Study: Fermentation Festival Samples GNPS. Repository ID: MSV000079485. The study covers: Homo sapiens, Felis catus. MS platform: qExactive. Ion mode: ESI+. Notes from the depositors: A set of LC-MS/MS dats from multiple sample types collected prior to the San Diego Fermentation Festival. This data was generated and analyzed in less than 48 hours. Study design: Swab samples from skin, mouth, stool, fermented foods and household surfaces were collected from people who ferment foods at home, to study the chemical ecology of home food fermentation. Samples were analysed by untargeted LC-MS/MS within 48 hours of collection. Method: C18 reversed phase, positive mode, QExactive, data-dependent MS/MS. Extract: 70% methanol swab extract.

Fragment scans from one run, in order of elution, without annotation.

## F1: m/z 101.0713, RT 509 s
(101.0713,100)
(101.0349,42)
(101.1077,32)
(101.0792,19)

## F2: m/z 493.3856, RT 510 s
(493.3856,100)
(381.2603,89)
(269.1354,14)

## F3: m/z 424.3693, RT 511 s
(424.3690,100)
(255.2103,45)
(295.2417,23)
(271.2062,8)
(391.3362,7)
(409.3443,7)
(253.1943,6)
(133.1011,5)
(313.2527,5)
(269.2265,5)
(299.2361,4)
(285.2584,2)
(147.1167,2)
(281.2281,2)

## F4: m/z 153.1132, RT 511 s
(153.1133,100)
(112.0871,94)
(110.0715,32)
(111.0919,29)
(136.0867,28)
(111.0800,9)
(135.1163,5)
(109.0761,5)

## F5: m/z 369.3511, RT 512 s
(147.1166,100)
(369.3508,95)
(161.1323,82)
(135.1168,62)
(109.1014,55)
(175.1479,41)
(149.1323,34)
(123.1169,29)
(215.1793,25)
(243.2102,23)
(133.1013,23)
(107.0858,21)
(121.1014,20)
(189.1637,19)
(259.2419,18)
(119.0856,18)
(105.0701,17)
(203.1795,17)
(233.2263,14)
(287.2720,14)
(257.2257,14)
(163.1481,13)
(111.1172,12)
(201.1635,11)
(137.1324,10)
(219.2105,10)
(217.1947,9)
(229.1943,9)

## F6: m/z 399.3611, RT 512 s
(109.0650,100)
(399.3614,68)
(381.3503,27)
(177.1271,22)
(109.1014,18)
(163.1480,17)
(303.3042,17)
(149.1328,11)
(135.1171,11)
(123.0807,11)
(241.1946,10)
(159.1165,10)
(123.1168,9)
(121.1011,9)
(145.1007,9)
(133.1011,8)
(341.3194,8)
(111.1172,8)
(163.1112,6)
(137.1323,6)
(255.2099,6)
(173.1321,6)
(147.1164,6)
(161.1325,6)
(185.1325,6)
(187.1479,5)
(227.1794,5)

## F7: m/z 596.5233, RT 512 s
(183.1378,100)
(279.2314,68)
(251.2363,32)
(169.1222,20)
(261.2211,17)
(153.1272,16)
(141.1273,16)
(109.1014,16)
(123.1169,12)
(135.1166,11)
(169.1584,10)
(121.1011,10)
(233.2256,8)
(243.2107,6)
(137.1324,5)
(127.1118,5)
(149.1321,4)
(107.0857,4)
(149.0959,4)
(139.1116,4)

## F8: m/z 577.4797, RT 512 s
(577.4788,100)
(227.2002,51)
(228.2037,36)
(321.2386,23)
(320.2270,7)
(319.2224,4)

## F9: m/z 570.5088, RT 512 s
(183.1377,100)
(279.2314,66)
(251.2366,30)
(153.1272,17)
(141.1272,15)
(261.2209,15)
(233.2259,10)
(121.1013,10)
(169.1585,10)
(243.2104,9)
(135.1167,9)
(109.1014,9)
(123.1169,8)
(107.0856,5)
(137.1324,5)

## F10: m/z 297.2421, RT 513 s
(183.1378,100)
(153.1274,40)
(251.2364,24)
(109.1015,23)
(121.1013,21)
(135.1167,19)
(107.0860,17)
(169.1586,15)
(123.1168,12)
(149.1328,6)
(279.2299,6)
(233.2266,5)
(261.2215,5)
(133.1009,4)
(243.2101,4)
(149.0955,4)

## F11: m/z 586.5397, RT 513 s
(307.2625,100)
(109.1015,29)
(245.2256,27)
(123.1169,19)
(263.2357,19)
(161.1324,16)
(309.2772,14)
(133.1008,13)
(121.1012,8)
(107.0854,8)
(149.1325,7)
(175.1111,7)
(175.1477,7)
(107.0705,6)
(119.0859,6)
(147.1172,6)
(135.1166,6)
(193.1218,5)
(163.1482,5)
(105.0701,5)
(551.4666,5)
(137.1328,4)

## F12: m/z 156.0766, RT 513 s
(110.0715,100)
(139.0741,39)
(114.0663,23)
(139.1228,6)
(111.0914,4)
(112.0873,4)

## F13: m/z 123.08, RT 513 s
(123.0795,100)
(108.0557,5)
(106.0650,3)

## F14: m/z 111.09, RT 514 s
(111.0919,100)
(110.0716,4)
(111.0678,3)
(111.0444,2)
(111.0556,1)

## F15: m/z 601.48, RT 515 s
(319.2237,100)
(601.4710,98)
(229.0012,10)
(395.3672,10)
(159.1165,5)
(133.1014,5)
(214.9851,4)

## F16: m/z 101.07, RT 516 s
(101.0713,100)
(101.0349,50)
(101.1077,44)
(101.0793,22)
(101.0612,13)

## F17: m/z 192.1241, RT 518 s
(192.1241,100)
(151.0976,40)
(110.0714,31)
(175.0973,28)
(109.0762,21)
(112.0873,20)
(111.0791,17)
(150.1023,17)
(149.0823,12)
(152.1058,11)
(134.0711,11)
(165.1131,10)
(124.0869,10)
(138.1028,6)
(133.0759,4)
(150.0902,4)
(122.0711,4)
(150.0774,2)

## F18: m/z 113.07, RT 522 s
(113.1075,100)
(113.0903,66)
(113.0712,57)
(113.0602,15)
(113.0837,15)

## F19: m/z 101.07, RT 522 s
(101.0713,100)
(101.0348,59)
(101.1077,48)
(101.0792,19)

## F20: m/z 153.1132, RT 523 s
(112.0871,100)
(153.1132,80)
(136.0867,31)
(111.0918,24)
(110.0715,21)
(111.0800,9)
(109.0764,5)

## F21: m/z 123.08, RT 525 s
(123.0793,100)
(114.8705,3)
(108.0558,2)

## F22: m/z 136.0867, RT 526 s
(136.0868,100)
(109.0763,30)
(119.0606,6)
(107.0607,3)
(109.0110,1)
(108.0559,1)

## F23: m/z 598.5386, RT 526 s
(183.1377,100)
(279.2315,61)
(251.2370,28)
(141.1270,16)
(153.1272,15)
(109.1014,14)
(121.1012,13)
(261.2203,13)
(135.1172,10)
(233.2260,9)
(243.2105,9)
(169.1222,7)
(123.1170,7)
(169.1587,6)
(323.2562,5)

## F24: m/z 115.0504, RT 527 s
(115.0949,100)
(115.0503,49)
(115.0871,23)
(115.1232,19)
(115.0756,18)

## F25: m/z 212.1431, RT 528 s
(212.1429,100)
(181.1007,29)
(120.0807,21)
(197.1317,4)
(170.1919,4)

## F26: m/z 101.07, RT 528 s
(101.0713,100)
(101.0348,64)
(101.1076,51)
(101.0793,23)

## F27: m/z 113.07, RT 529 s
(113.0712,100)
(101.9065,4)

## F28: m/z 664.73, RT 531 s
(510.5601,100)
(496.2685,87)
(495.2651,35)
(440.2060,31)
(282.3149,21)
(439.2028,20)
(254.2838,19)
(492.5493,18)
(552.3312,16)
(494.5658,8)
(384.1440,7)
(383.1403,4)

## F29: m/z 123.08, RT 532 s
(123.0794,100)
(123.0917,56)
(123.1166,4)
(122.9041,4)

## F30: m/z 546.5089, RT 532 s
(255.2313,100)
(227.2002,34)
(283.2624,17)

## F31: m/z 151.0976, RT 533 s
(151.0977,100)
(111.0793,73)
(110.0715,55)
(124.0870,16)
(134.0711,11)
(109.0763,9)
(107.0857,7)

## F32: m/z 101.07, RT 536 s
(101.0713,100)
(101.0348,68)
(101.1076,41)
(101.0792,20)

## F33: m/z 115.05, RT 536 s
(115.0949,100)
(115.0502,45)
(115.0870,23)
(115.0754,18)
(115.1233,14)

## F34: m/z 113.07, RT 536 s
(113.1074,100)
(113.0904,74)
(113.0713,50)
(113.0836,15)
(113.0594,9)

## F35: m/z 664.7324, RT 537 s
(510.5599,100)
(282.3148,23)
(254.2836,23)
(492.5493,21)
(494.5646,9)
(496.2686,5)

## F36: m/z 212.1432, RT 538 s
(212.1428,100)
(181.1012,32)
(120.0809,30)
(138.0653,2)
(108.0485,2)

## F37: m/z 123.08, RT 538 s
(123.0795,100)
(123.0917,77)
(123.0663,15)
(123.1168,7)

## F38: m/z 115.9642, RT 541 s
(116.1435,100)
(116.1072,24)
(116.0707,17)
(115.9640,8)

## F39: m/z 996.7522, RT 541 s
(229.0010,100)
(601.4854,78)
(433.2990,60)
(325.0757,53)
(147.1196,42)
(209.0480,37)
(409.1707,36)
(293.1415,33)
(339.0927,32)
(281.1049,28)
(267.0894,27)
(214.9848,25)
(254.9989,22)
(254.9613,22)
(297.1005,21)
(240.9825,19)
(268.9777,18)
(283.0847,18)
(411.1852,17)
(213.0058,16)
(270.9927,16)
(379.2519,16)
(197.0121,9)
(299.0799,9)
(247.0118,9)
(133.1036,7)
(341.1095,7)
(493.2616,6)

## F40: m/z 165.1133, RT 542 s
(165.1135,100)
(124.0870,60)
(148.0867,31)
(122.0712,16)
(111.0919,15)
(123.0918,13)
(125.0948,12)
(123.0667,10)
(107.0606,9)
(138.1022,8)
(109.0763,5)
(119.0857,5)
(137.0958,5)
(137.0599,5)
(111.0795,4)
(123.0799,4)

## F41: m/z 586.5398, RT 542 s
(281.2468,100)
(309.2781,82)
(295.2623,64)
(569.4385,11)
(109.1015,6)
(369.2976,6)
(135.1164,5)
(283.2632,5)
(327.2520,5)
(481.4224,5)
(313.2384,4)

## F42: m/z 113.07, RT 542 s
(113.0712,100)
(101.0786,3)

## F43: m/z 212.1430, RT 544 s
(212.1431,100)
(120.0810,27)
(181.1015,26)
(153.1263,2)

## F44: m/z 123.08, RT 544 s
(123.0794,100)
(123.0917,63)
(123.1166,9)
(123.0571,2)

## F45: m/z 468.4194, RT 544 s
(468.4203,100)
(410.3775,56)
(109.1013,44)
(152.1430,44)
(220.2057,36)
(107.0860,34)
(135.1168,33)
(342.3132,28)
(123.1168,26)
(121.1014,26)
(126.0916,22)
(147.1167,21)
(137.1326,20)
(119.0857,18)
(161.1324,15)
(163.1478,14)
(194.1549,12)
(133.1011,10)
(149.1322,9)
(274.2520,8)
(173.1323,8)
(105.0701,8)
(450.4087,8)
(110.0971,7)
(159.1171,7)
(108.0809,7)
(187.1470,7)
(124.1119,6)

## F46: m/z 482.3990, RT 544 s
(482.3976,100)
(107.0857,71)
(138.0914,46)
(109.1015,43)
(121.1014,38)
(149.1323,38)
(135.1166,30)
(123.1170,30)
(108.0810,29)
(137.1327,27)
(133.1011,22)
(124.0758,21)
(147.1165,21)
(105.0699,19)
(145.1009,11)
(148.1123,10)
(119.0856,8)
(159.1171,8)
(166.1224,7)
(161.1324,7)
(133.0865,7)
(464.3908,7)
(136.1119,7)
(154.0861,6)
(447.3502,6)
(122.0961,6)
(173.1325,5)
(178.1219,5)

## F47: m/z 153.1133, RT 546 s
(112.0871,100)
(153.1133,56)
(136.0868,27)
(111.0918,19)
(110.0715,11)
(111.0799,6)

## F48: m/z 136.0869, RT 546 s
(136.0867,100)
(109.0763,26)
(119.0605,7)
(107.0606,2)
(109.0108,1)

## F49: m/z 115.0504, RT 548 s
(115.0949,100)
(115.0501,59)
(115.0871,24)
(115.0755,19)
(115.1233,11)

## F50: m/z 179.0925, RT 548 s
(137.0820,100)
(179.0924,17)
(138.1026,6)
(162.1025,5)

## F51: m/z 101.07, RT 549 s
(101.0713,100)
(101.0348,72)
(101.1076,41)
(101.0792,23)
